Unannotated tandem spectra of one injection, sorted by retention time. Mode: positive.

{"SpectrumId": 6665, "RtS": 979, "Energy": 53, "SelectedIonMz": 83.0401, "mz_values": [75.0689,70.3341,58.1439,51.3317], "intensity_values": [788,999,753,679]}

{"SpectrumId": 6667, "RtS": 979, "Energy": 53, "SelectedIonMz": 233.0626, "mz_values": [233.0636,118.0793,92.0033,56.9643], "intensity_values": [689,999,901,420]}

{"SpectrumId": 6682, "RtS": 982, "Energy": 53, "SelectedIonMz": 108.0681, "mz_values": [92.0025,83.7152,65.5887,61.3408], "intensity_values": [999,563,518,584]}

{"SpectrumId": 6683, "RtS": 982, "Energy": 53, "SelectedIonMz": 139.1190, "mz_values": [128.8511,126.0847,92.1105,92.0008,74.0968,68.9618], "intensity_values": [284,231,999,351,298,230]}

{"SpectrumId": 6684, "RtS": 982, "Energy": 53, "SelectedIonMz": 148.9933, "mz_values": [107.2037,94.0220,86.1763,61.7557], "intensity_values": [793,784,893,999]}

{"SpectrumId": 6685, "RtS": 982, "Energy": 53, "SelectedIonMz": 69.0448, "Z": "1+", "mz_values": [69.0449,51.9136], "intensity_values": [999,17]}

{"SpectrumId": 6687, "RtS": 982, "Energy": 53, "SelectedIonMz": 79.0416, "mz_values": [79.0421,75.8629,66.9383,63.9982,59.2076,52.0186], "intensity_values": [75,53,45,69,44,999]}

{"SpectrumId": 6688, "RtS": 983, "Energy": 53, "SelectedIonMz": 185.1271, "mz_values": [185.1275,167.1036,156.0404,138.1053,122.9147,122.0847,75.0757,64.0503], "intensity_values": [243,42,38,40,35,115,999,198]}

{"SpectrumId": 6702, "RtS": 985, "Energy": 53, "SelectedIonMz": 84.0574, "mz_values": [84.0560,56.0498], "intensity_values": [999,518]}

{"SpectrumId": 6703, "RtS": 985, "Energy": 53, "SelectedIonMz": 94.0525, "mz_values": [94.0524,86.1114,53.0262,52.9826,52.0186], "intensity_values": [941,837,999,685,962]}

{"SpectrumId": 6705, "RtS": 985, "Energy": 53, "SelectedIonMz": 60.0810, "mz_values": [60.0811,60.0560,60.0447,59.9891], "intensity_values": [999,30,78,7]}

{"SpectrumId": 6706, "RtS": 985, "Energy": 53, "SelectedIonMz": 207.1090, "mz_values": [189.0988,143.0361,92.0054,79.0500], "intensity_values": [999,947,531,494]}

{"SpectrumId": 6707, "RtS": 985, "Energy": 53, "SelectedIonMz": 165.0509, "mz_values": [118.0793,102.0713,100.0556,89.0679,88.0601,87.0523,73.0600,60.0569], "intensity_values": [999,85,187,328,137,70,31,135]}

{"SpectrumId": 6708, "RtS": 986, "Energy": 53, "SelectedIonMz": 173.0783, "mz_values": [173.0794,124.1268,71.0296,66.0194,52.9298], "intensity_values": [999,301,284,330,336]}

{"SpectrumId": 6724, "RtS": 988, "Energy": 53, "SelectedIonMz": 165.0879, "mz_values": [165.0881,118.0793,102.0713,100.0556,89.0679,88.0601,87.0523,73.0601,60.0569], "intensity_values": [173,999,82,182,298,127,58,27,144]}

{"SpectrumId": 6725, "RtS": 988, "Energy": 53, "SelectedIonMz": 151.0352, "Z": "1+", "mz_values": [134.7109,96.6542,92.0040,87.0041,83.8037,72.4845,70.2466,64.0196,62.4135], "intensity_values": [710,724,999,912,643,669,611,594,590]}

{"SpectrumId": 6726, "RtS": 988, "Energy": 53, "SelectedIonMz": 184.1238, "mz_values": [184.1235,166.1004,137.1020,122.0845,121.0808,112.9990,76.0880,75.0757,74.0785,74.0723,64.0504,63.0532,63.0469,55.9967], "intensity_values": [393,55,75,83,133,24,34,820,310,999,314,72,58,23]}

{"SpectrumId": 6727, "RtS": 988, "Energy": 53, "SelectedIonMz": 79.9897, "mz_values": [77.2583,69.4209,66.0303,53.0027], "intensity_values": [999,970,918,820]}

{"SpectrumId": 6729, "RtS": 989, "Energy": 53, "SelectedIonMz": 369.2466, "mz_values": [346.9968,239.0107,202.9388,185.1273,138.1051,122.0846,77.0916,75.0757,64.0504], "intensity_values": [24,21,21,709,53,120,29,999,225]}

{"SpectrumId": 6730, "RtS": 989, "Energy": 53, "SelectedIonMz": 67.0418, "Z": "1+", "mz_values": [63.8112], "intensity_values": [999]}

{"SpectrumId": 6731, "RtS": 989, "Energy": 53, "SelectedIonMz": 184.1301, "mz_values": [166.1003,138.1060,137.1020,122.0843,121.0874,121.0808,92.0027,75.0757,74.0786,74.0723,64.0504,63.0533,63.0470], "intensity_values": [51,44,72,87,34,205,70,839,282,999,318,49,82]}

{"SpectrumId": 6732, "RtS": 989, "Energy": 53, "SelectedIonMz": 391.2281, "mz_values": [391.2245,252.1407,207.1092,189.0989,159.9665,151.8965,144.0800,98.9591,75.0756,70.9299,53.0750,52.0203], "intensity_values": [360,99,999,161,91,85,125,86,101,74,68,66]}

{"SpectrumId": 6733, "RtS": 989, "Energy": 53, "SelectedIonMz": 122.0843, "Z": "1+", "mz_values": [122.0850,113.2493,89.2028,88.2667,78.3757,75.0757,73.7610,67.6454,57.6679,54.3754,51.2918], "intensity_values": [215,150,139,126,103,999,128,116,118,124,104]}

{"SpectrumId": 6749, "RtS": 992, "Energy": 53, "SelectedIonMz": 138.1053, "mz_values": [138.1040,124.9308,92.0022,75.0757,75.0625,64.0502,55.0639,51.9079], "intensity_values": [654,629,999,983,993,668,485,433]}

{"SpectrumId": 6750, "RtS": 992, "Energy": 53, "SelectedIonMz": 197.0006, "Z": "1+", "mz_values": [175.0903,127.2538,123.2445,80.5430,72.9372,53.8777], "intensity_values": [990,949,923,856,999,754]}

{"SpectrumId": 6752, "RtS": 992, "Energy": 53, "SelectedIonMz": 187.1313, "mz_values": [187.1316,124.0888,92.0014,85.0404,81.9241,75.0756,67.9012,64.0502,62.0833], "intensity_values": [342,178,304,74,63,999,80,193,68]}

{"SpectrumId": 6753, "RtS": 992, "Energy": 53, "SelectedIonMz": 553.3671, "mz_values": [428.2809,369.2465,229.1587,214.9188,185.1274,138.1047,122.0846,99.1383,75.0757,69.9703,64.0503,53.9925], "intensity_values": [36,354,41,32,569,43,93,28,999,27,199,29]}

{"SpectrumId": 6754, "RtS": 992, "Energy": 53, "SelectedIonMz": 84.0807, "mz_values": [84.0808,56.0499], "intensity_values": [999,317]}

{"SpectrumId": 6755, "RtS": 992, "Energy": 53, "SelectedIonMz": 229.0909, "mz_values": [191.9686,146.8259,92.0011,66.9911], "intensity_values": [788,765,999,710]}

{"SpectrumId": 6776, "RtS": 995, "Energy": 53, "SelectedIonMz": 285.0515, "mz_values": [212.4541,92.0046,92.0000,66.6655,59.9310,54.4163], "intensity_values": [628,999,749,593,585,733]}

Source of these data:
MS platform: Thermo Q Exactive Orbitrap
Run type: blank
Study: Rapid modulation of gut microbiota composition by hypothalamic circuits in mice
